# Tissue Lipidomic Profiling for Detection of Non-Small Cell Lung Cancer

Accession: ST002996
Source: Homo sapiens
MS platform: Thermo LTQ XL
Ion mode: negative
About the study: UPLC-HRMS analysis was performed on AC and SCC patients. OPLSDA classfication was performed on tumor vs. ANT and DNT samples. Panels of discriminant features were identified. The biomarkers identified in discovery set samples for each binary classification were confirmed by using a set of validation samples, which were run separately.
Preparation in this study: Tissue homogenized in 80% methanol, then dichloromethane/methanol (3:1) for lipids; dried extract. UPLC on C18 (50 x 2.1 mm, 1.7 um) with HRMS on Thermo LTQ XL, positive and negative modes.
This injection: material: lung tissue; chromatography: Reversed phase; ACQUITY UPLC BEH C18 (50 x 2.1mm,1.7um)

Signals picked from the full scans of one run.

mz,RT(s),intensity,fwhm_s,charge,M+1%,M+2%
139.0501,110,5.1e4,17,-,-,-
490.3304,112,4.1e5,13,1,24,-
929.6376,112,2.8e5,10,1,63,-
578.3475,112,1.5e5,22,-,-,-
987.6800,112,8.6e4,10,-,-,-
116.0793,112,7.6e4,12,-,-,-
115.0387,112,5.5e4,72,-,-,-
192.0406,112,5.1e4,17,-,-,-
958.9286,113,2.4e5,12,-,-,-
168.0558,113,1.1e5,176,-,-,-
580.3987,113,8.3e4,14,-,-,-
594.2730,113,8.2e4,10,-,-,-
562.2921,113,6.7e4,12,-,-,-
217.8353,113,5.1e4,12,-,-,-
494.3257,114,1.9e5,17,-,-,-
539.3354,114,9.2e4,11,-,-,-
142.0499,114,7.6e4,27,-,-,-
442.1207,114,6.9e4,26,-,-,-
331.0664,114,6.0e4,14,-,-,-
648.4067,114,5.9e4,12,-,-,-
226.0729,114,5.8e4,19,-,-,-
178.0613,114,5.3e4,13,-,-,-
232.0625,114,5.0e4,14,-,-,-
167.9026,114,4.9e4,16,-,-,-
124.0391,114,4.8e4,12,-,-,-
233.0465,114,4.6e4,22,-,-,-
606.4149,116,6.7e4,11,-,-,-
191.0354,116,6.0e4,12,-,-,-
604.3635,116,5.6e4,9,-,-,-
115.0289,116,4.8e4,13,-,-,-
489.3241,118,1.0e5,9,-,-,-
534.3183,118,5.8e4,12,-,-,-
134.8935,118,5.1e4,10,-,-,-
238.0368,118,4.9e4,10,-,-,-
609.3627,118,4.7e4,9,-,-,-
257.8420,120,9.3e4,17,-,-,-
205.9181,120,4.7e4,17,-,-,-
142.0399,121,3.8e5,257,-,-,-
470.0248,121,6.1e4,11,-,-,-
219.0409,121,5.7e4,10,-,-,-
200.0822,121,5.5e4,9,-,-,-
890.5411,121,5.0e4,11,-,-,-
197.9625,123,8.9e4,17,-,-,-
313.0786,124,9.2e4,7,-,-,-
165.0403,124,6.9e4,27,-,-,-
195.0244,125,1.3e5,12,-,-,-
154.9727,125,9.9e4,14,-,-,-
152.9770,125,9.4e4,14,-,-,-
655.1599,125,5.1e4,6,-,-,-
255.2329,127,3.8e5,15,1,20,-
419.2573,127,1.7e5,9,-,-,-
505.3564,127,1.4e5,8,-,-,-
516.3462,127,1.3e5,17,-,-,-
509.2886,127,1.3e5,10,-,-,-
310.1317,127,1.0e5,8,-,-,-
236.1051,127,1.0e5,13,-,-,-
463.2889,127,9.6e4,8,-,-,-
224.0462,127,5.8e4,35,-,-,-
501.1637,127,5.5e4,20,-,-,-
437.3045,128,3.9e5,12,1,27,-
436.2832,128,3.8e5,9,1,27,-
311.1690,128,3.5e5,13,1,22,-
507.3149,128,2.6e5,9,1,31,-
327.2543,128,2.5e5,17,-,-,-
467.3744,128,2.4e5,10,-,-,-
462.2997,128,1.7e5,9,-,-,-
353.2701,128,1.3e5,8,-,-,-
356.2633,128,1.3e5,10,-,-,-
433.1133,128,1.3e5,8,-,-,-
435.2887,128,1.2e5,10,-,-,-
355.1585,128,1.0e5,13,-,-,-
431.1130,128,1.0e5,6,-,-,-
541.3745,128,9.2e4,10,-,-,-
297.1530,128,8.8e4,16,-,-,-
447.2888,128,8.2e4,6,-,-,-
411.2924,128,8.2e4,10,-,-,-
221.1543,128,8.1e4,9,-,-,-
386.2738,128,7.6e4,12,-,-,-
451.2832,128,7.2e4,9,-,-,-
397.2267,128,7.0e4,12,-,-,-
421.2269,128,6.9e4,20,-,-,-
297.2435,128,5.8e4,31,-,-,-
421.3330,128,5.7e4,6,-,-,-
269.2124,128,5.7e4,13,-,-,-
794.4982,128,5.6e4,6,-,-,-
264.0774,128,5.3e4,10,-,-,-
770.4972,128,5.3e4,9,-,-,-
138.0297,128,4.8e4,32,-,-,-
265.1480,130,4.8e5,19,1,16,-
342.1294,130,3.7e5,10,-,-,-
331.2647,130,3.1e5,9,1,21,-
413.3080,130,2.6e5,8,-,-,-
445.3326,130,2.1e5,10,-,-,-
311.1158,130,2.0e5,12,-,-,-
248.0824,130,2.0e5,21,-,-,-
435.3482,130,2.0e5,12,-,-,-
411.3485,130,1.6e5,9,-,-,-
493.3904,130,1.5e5,9,-,-,-
812.5089,130,1.2e5,12,-,-,-
473.2828,130,1.1e5,23,-,-,-
187.0370,130,1.1e5,8,-,-,-
353.2006,130,1.1e5,13,-,-,-
465.3579,130,1.1e5,16,-,-,-
519.4060,130,1.1e5,8,-,-,-
470.1263,130,9.8e4,10,-,-,-
380.0865,130,9.8e4,29,-,-,-
337.2057,130,8.9e4,15,-,-,-
846.5144,130,8.7e4,9,-,-,-
206.0713,130,8.6e4,20,-,-,-
190.0614,130,8.6e4,32,-,-,-
305.2489,130,8.5e4,27,-,-,-
430.1139,130,8.4e4,7,-,-,-
810.4950,130,8.4e4,7,-,-,-
511.4009,130,8.3e4,8,-,-,-
311.2019,130,8.3e4,9,-,-,-
355.3219,130,8.2e4,8,-,-,-
517.3900,130,7.9e4,8,-,-,-
828.5050,130,7.8e4,10,-,-,-
427.1149,130,7.6e4,9,-,-,-
564.3729,130,6.7e4,8,-,-,-
219.0671,130,6.7e4,50,-,-,-
238.0730,130,6.7e4,32,-,-,-
432.3158,130,6.7e4,6,-,-,-
618.4143,130,6.6e4,9,-,-,-
802.4918,130,6.0e4,10,-,-,-
432.1142,130,5.4e4,9,-,-,-
305.0504,130,5.4e4,10,-,-,-
844.4995,130,5.4e4,13,-,-,-
478.3305,132,4.7e5,8,1,25,-
447.3485,132,4.5e5,10,1,29,-
242.1760,132,3.4e5,10,-,-,-
539.4321,132,3.3e5,12,1,30,-
158.9745,132,3.3e5,21,-,-,-
593.4794,132,3.0e5,10,1,55,-
473.3639,132,2.4e5,9,1,39,-
459.1293,132,2.2e5,10,-,-,-
397.3324,132,1.7e5,8,-,-,-
383.3169,132,1.6e5,8,-,-,-
449.3645,132,1.6e5,10,-,-,-
786.4941,132,1.5e5,12,-,-,-
456.1294,132,1.3e5,7,-,-,-
457.1287,132,1.2e5,11,-,-,-
537.4164,132,9.4e4,8,-,-,-
433.3325,132,8.9e4,9,-,-,-
821.5277,132,8.5e4,16,-,-,-
116.9272,132,8.4e4,22,-,-,-
321.2105,132,8.2e4,14,-,-,-
339.1104,132,8.0e4,14,-,-,-
439.3432,132,8.0e4,8,-,-,-
163.0027,132,7.3e4,75,-,-,-
192.0407,132,5.8e4,31,-,-,-
304.9141,132,5.1e4,9,-,-,-
596.3940,133,5.1e5,11,1,32,-
423.3485,133,2.5e5,8,-,-,-
309.1743,133,1.6e5,17,-,-,-
381.1742,133,1.4e5,7,-,-,-
575.4688,133,1.2e5,8,-,-,-
774.4936,133,1.2e5,5,-,-,-
591.4635,133,1.1e5,12,-,-,-
573.4531,133,9.0e4,7,-,-,-
242.9433,133,8.6e4,15,-,-,-
491.3738,133,8.5e4,9,-,-,-
458.1302,133,7.8e4,5,-,-,-
208.0258,133,7.2e4,50,-,-,-
313.2388,133,7.0e4,22,-,-,-
567.4634,133,6.9e4,7,-,-,-
368.1249,133,6.0e4,12,-,-,-
190.0251,133,6.0e4,32,-,-,-
229.0726,133,5.9e4,24,-,-,-
179.0453,133,5.4e4,42,-,-,-
136.0028,133,5.1e4,41,-,-,-
178.9768,134,2.2e5,245,-,-,-
488.3416,134,1.9e5,8,-,-,-
189.0569,134,1.8e5,17,-,-,-
189.0074,134,1.6e5,173,-,-,-
495.3696,134,1.1e5,20,-,-,-
453.1301,134,1.1e5,9,-,-,-
439.3239,134,1.1e5,7,-,-,-
462.3262,134,7.3e4,8,-,-,-
427.2874,134,6.1e4,14,-,-,-
321.2199,134,5.7e4,16,-,-,-
139.0059,135,3.2e5,20,-,-,-
265.0736,135,2.1e5,18,-,-,-
115.0195,135,9.0e4,23,-,-,-
724.9105,135,6.5e4,24,-,-,-
250.0819,135,5.8e4,18,-,-,-
234.0780,135,5.8e4,36,-,-,-
164.9933,135,5.7e4,13,-,-,-
250.0732,135,5.4e4,26,-,-,-
159.9746,135,5.2e4,8,-,-,-
218.0465,135,5.1e4,52,-,-,-
378.0893,136,2.5e5,29,-,-,-
217.0724,136,6.5e4,23,-,-,-
150.0186,136,6.5e4,36,-,-,-
162.8925,136,6.0e4,10,-,-,-
103.0387,136,5.7e4,49,-,-,-
533.2918,138,2.7e5,13,1,40,-
115.9194,138,2.4e5,21,-,-,-
129.0181,138,2.3e5,22,-,-,-
187.9411,138,1.8e5,21,-,-,-
